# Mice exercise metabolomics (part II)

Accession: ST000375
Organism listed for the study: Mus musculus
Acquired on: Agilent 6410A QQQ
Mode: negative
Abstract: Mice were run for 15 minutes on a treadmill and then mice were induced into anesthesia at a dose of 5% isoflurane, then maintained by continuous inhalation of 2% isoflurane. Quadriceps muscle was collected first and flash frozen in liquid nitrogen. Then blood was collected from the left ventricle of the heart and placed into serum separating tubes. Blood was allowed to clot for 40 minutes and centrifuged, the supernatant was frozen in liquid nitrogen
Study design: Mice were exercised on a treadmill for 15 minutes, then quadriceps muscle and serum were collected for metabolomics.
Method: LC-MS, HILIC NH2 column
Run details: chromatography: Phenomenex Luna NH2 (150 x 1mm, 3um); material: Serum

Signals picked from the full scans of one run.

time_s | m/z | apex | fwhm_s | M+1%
1179 | 312.914 | 3.8e3 | 21 | -
1181 | 175.047 | 7.4e3 | 67 | -
1182 | 197.811 | 2.6e3 | 77 | -
1184 | 207.073 | 4.5e3 | 105 | -
1187 | 136.940 | 2.9e3 | 41 | -
1188 | 175.045 | 6.8e3 | 13 | -
1190 | 258.923 | 5.1e3 | 19 | -
1193 | 247.046 | 3.3e3 | 67 | -
1193 | 292.894 | 3.2e3 | 135 | -
1194 | 233.928 | 4.2e3 | 34 | -
1195 | 234.926 | 3.6e3 | 65 | 15
1199 | 154.950 | 7.1e3 | 20 | -
1202 | 336.901 | 5.6e3 | 44 | -
1202 | 209.937 | 2.2e3 | 64 | -
1203 | 364.891 | 3.4e3 | 61 | -
1208 | 258.926 | 5.9e3 | 19 | -
1209 | 255.237 | 3.6e3 | 33 | -
1210 | 286.915 | 1.5e4 | 64 | -
1210 | 255.233 | 3.0e3 | 6 | -
1212 | 233.927 | 3.8e3 | 40 | -
1212 | 197.809 | 2.5e3 | 6 | -
1212 | 136.937 | 2.3e3 | 9 | -
1213 | 247.043 | 3.0e3 | 16 | -
1217 | 364.893 | 3.1e3 | 44 | 24
1217 | 330.922 | 2.4e3 | 65 | -
1219 | 310.905 | 2.5e3 | 88 | -
1221 | 336.903 | 5.8e3 | 8 | 27
1221 | 287.915 | 2.9e3 | 33 | -
1225 | 258.923 | 5.5e3 | 25 | -
1232 | 172.961 | 1.4e4 | 65 | -
1236 | 210.937 | 7.3e3 | 18 | -
1238 | 172.962 | 1.5e4 | 13 | -
1238 | 287.918 | 2.4e3 | 6 | -
1239 | 255.237 | 2.9e3 | 13 | 23
1242 | 247.043 | 2.9e3 | 8 | -
1243 | 330.926 | 2.2e3 | 13 | -
1244 | 287.914 | 2.4e3 | 8 | -
1246 | 154.951 | 7.6e3 | 45 | -
1247 | 396.868 | 2.7e3 | 52 | -
1248 | 208.941 | 1.7e4 | 7 | -
1248 | 136.943 | 2.3e3 | 7 | -
1249 | 232.931 | 2.2e4 | 7 | 15
1249 | 255.240 | 3.0e3 | 7 | -
1250 | 175.049 | 7.9e3 | 18 | -
1255 | 208.937 | 1.6e4 | 21 | 11
1255 | 175.046 | 7.5e3 | 5 | -
1258 | 232.926 | 2.1e4 | 9 | -
1260 | 233.927 | 3.7e3 | 9 | -
1261 | 255.235 | 3.0e3 | 23 | -
1263 | 258.924 | 6.3e3 | 40 | -
1266 | 288.912 | 6.5e3 | 21 | 17
1269 | 172.960 | 1.6e4 | 21 | -
1270 | 154.949 | 7.7e3 | 21 | -
1270 | 336.901 | 6.0e3 | 52 | 28
1270 | 207.071 | 4.0e3 | 7 | -
1271 | 312.911 | 4.0e3 | 94 | -
1271 | 247.044 | 2.9e3 | 21 | -
1272 | 232.929 | 2.2e4 | 10 | -
1272 | 966.001 | 6.3e3 | 265 | -
1272 | 292.893 | 2.9e3 | 14 | -
1272 | 396.869 | 2.5e3 | 11 | -
1272 | 136.940 | 2.2e3 | 11 | -
1279 | 154.969 | 8.0e3 | 4 | -
1284 | 232.929 | 2.1e4 | 31 | -
1284 | 208.938 | 1.5e4 | 63 | 11
1286 | 364.893 | 2.7e3 | 89 | -
1287 | 207.073 | 4.5e3 | 31 | -
1287 | 292.895 | 2.6e3 | 12 | -
1288 | 210.935 | 6.9e3 | 22 | -
1288 | 258.926 | 6.5e3 | 15 | -
1290 | 286.915 | 1.4e4 | 182 | -
1291 | 255.235 | 2.8e3 | 22 | 29
1295 | 232.926 | 2.0e4 | 11 | -
1295 | 312.908 | 3.9e3 | 10 | -
1298 | 247.045 | 3.3e3 | 22 | -
1300 | 258.923 | 6.1e3 | 12 | -
1302 | 197.810 | 2.4e3 | 13 | -
1312 | 233.928 | 3.7e3 | 60 | -
1316 | 292.897 | 3.0e3 | 26 | -
1317 | 255.236 | 3.0e3 | 40 | 28
1318 | 232.927 | 2.1e4 | 15 | -
1326 | 207.074 | 5.2e3 | 26 | -
1329 | 210.936 | 6.5e3 | 40 | 13
1329 | 173.961 | 2.3e3 | 48 | -
1333 | 234.926 | 3.2e3 | 63 | -
1339 | 310.906 | 2.2e3 | 70 | -
1340 | 292.894 | 3.1e3 | 49 | -
1348 | 208.941 | 1.4e4 | 4 | -
1348 | 233.928 | 3.6e3 | 24 | -
1348 | 287.915 | 2.3e3 | 120 | -
1352 | 292.894 | 2.8e3 | 12 | -
1356 | 232.929 | 2.0e4 | 56 | -
1356 | 234.928 | 3.1e3 | 19 | -
1358 | 208.938 | 1.4e4 | 22 | -
1359 | 330.922 | 3.3e3 | 82 | -
1359 | 247.045 | 3.3e3 | 58 | -
1360 | 234.925 | 3.1e3 | 7 | -
1361 | 312.911 | 4.8e3 | 114 | -
1364 | 258.925 | 7.8e3 | 27 | 16
1369 | 172.961 | 1.9e4 | 91 | -
1369 | 175.047 | 8.7e3 | 91 | -
1369 | 207.073 | 4.6e3 | 18 | -
1370 | 136.940 | 3.0e3 | 39 | -
1370 | 173.961 | 2.3e3 | 26 | -
1375 | 208.940 | 1.3e4 | 9 | -
1375 | 233.930 | 3.6e3 | 17 | -
1376 | 364.893 | 2.4e3 | 22 | 24
1378 | 255.237 | 2.8e3 | 42 | -
1385 | 208.937 | 1.4e4 | 41 | -
1386 | 258.927 | 8.8e3 | 14 | -
1389 | 288.913 | 5.6e3 | 100 | -
1395 | 257.927 | 2.4e3 | 36 | -
1397 | 232.927 | 2.0e4 | 46 | -
1397 | 136.940 | 3.8e3 | 47 | -
1397 | 310.903 | 2.2e3 | 35 | -
1398 | 173.960 | 2.5e3 | 42 | -
1400 | 255.237 | 3.2e3 | 46 | -
1403 | 364.892 | 2.7e3 | 69 | -
1408 | 210.935 | 6.5e3 | 100 | -
1415 | 154.951 | 1.1e4 | 137 | -
1419 | 255.234 | 2.5e3 | 10 | -
1421 | 234.925 | 3.3e3 | 54 | -
1421 | 337.901 | 2.4e3 | 74 | -
1423 | 310.907 | 2.2e3 | 20 | -
1425 | 173.961 | 2.2e3 | 4 | -
1427 | 258.926 | 8.2e3 | 12 | -
1427 | 207.073 | 5.5e3 | 59 | 15
1428 | 234.928 | 3.2e3 | 27 | 16
1433 | 440.875 | 2.2e3 | 151 | -
1434 | 257.928 | 2.3e3 | 39 | -
1435 | 474.845 | 2.4e3 | 143 | -
1441 | 207.072 | 6.2e3 | 29 | -
1442 | 208.938 | 1.4e4 | 12 | -
1442 | 335.902 | 2.2e3 | 8 | -
1444 | 136.940 | 3.2e3 | 43 | -
1450 | 335.905 | 2.3e3 | 147 | -
1453 | 312.912 | 5.0e3 | 51 | -
1453 | 233.928 | 3.5e3 | 46 | -
1454 | 234.925 | 3.2e3 | 21 | -
1456 | 208.937 | 1.3e4 | 11 | -
1456 | 175.047 | 9.6e3 | 39 | -
1456 | 292.893 | 3.1e3 | 12 | -
1457 | 173.961 | 2.6e3 | 35 | -
1458 | 232.928 | 2.2e4 | 39 | -
1460 | 173.964 | 2.4e3 | 7 | -
1461 | 314.909 | 2.5e3 | 47 | -
1462 | 175.048 | 9.4e3 | 7 | -
1464 | 247.048 | 3.3e3 | 11 | -
1464 | 255.237 | 3.2e3 | 31 | 18
1465 | 286.916 | 1.2e4 | 12 | 18
1465 | 210.938 | 5.8e3 | 7 | -
1466 | 136.942 | 3.3e3 | 11 | -
1467 | 330.922 | 3.8e3 | 109 | -
1467 | 310.905 | 2.2e3 | 32 | -
1468 | 208.939 | 1.4e4 | 11 | -
1469 | 336.902 | 8.5e3 | 189 | -
1470 | 980.016 | 6.9e4 | 89 | -
1471 | 119.036 | 4.4e3 | 12 | -
1479 | 154.950 | 1.2e4 | 47 | -
1481 | 234.925 | 3.2e3 | 20 | -
1483 | 233.927 | 4.2e3 | 88 | -
1483 | 255.236 | 2.7e3 | 27 | -
1487 | 232.927 | 2.0e4 | 22 | -
1487 | 136.940 | 3.8e3 | 44 | -
1487 | 174.960 | 2.8e3 | 51 | -
1490 | 474.845 | 2.2e3 | 89 | -
1491 | 210.935 | 6.6e3 | 22 | -
1491 | 312.910 | 5.3e3 | 22 | -
1491 | 173.960 | 2.7e3 | 22 | -
1492 | 364.891 | 2.6e3 | 22 | 27
1494 | 966.001 | 7.4e3 | 132 | -
1495 | 396.868 | 4.1e3 | 95 | -
1496 | 330.921 | 3.5e3 | 22 | -
1499 | 207.072 | 5.7e3 | 22 | -
1500 | 247.045 | 3.6e3 | 18 | -
1501 | 336.902 | 8.0e3 | 29 | -
1502 | 210.940 | 6.2e3 | 9 | -
1503 | 330.924 | 4.5e3 | 14 | -
1503 | 234.929 | 3.2e3 | 12 | -
1503 | 173.965 | 2.7e3 | 13 | -
1508 | 286.916 | 1.2e4 | 18 | -
1508 | 314.909 | 2.6e3 | 95 | -
1508 | 337.904 | 2.3e3 | 48 | -
1510 | 288.913 | 5.8e3 | 95 | -
1511 | 336.902 | 8.7e3 | 66 | -
1515 | 288.917 | 5.4e3 | 12 | -
1516 | 247.045 | 3.5e3 | 21 | -
1516 | 255.236 | 3.1e3 | 62 | -
1517 | 175.050 | 1.0e4 | 16 | -
1518 | 286.917 | 1.2e4 | 8 | -
1518 | 364.894 | 2.3e3 | 7 | -
1519 | 172.965 | 2.1e4 | 19 | -
1519 | 312.915 | 4.9e3 | 14 | -
1520 | 175.046 | 1.1e4 | 93 | -
1521 | 292.896 | 3.1e3 | 24 | -
1523 | 208.942 | 1.4e4 | 12 | -
1526 | 207.076 | 5.9e3 | 19 | -
1527 | 136.940 | 3.8e3 | 59 | -
1527 | 310.908 | 2.5e3 | 19 | -
1527 | 174.958 | 2.4e3 | 22 | -
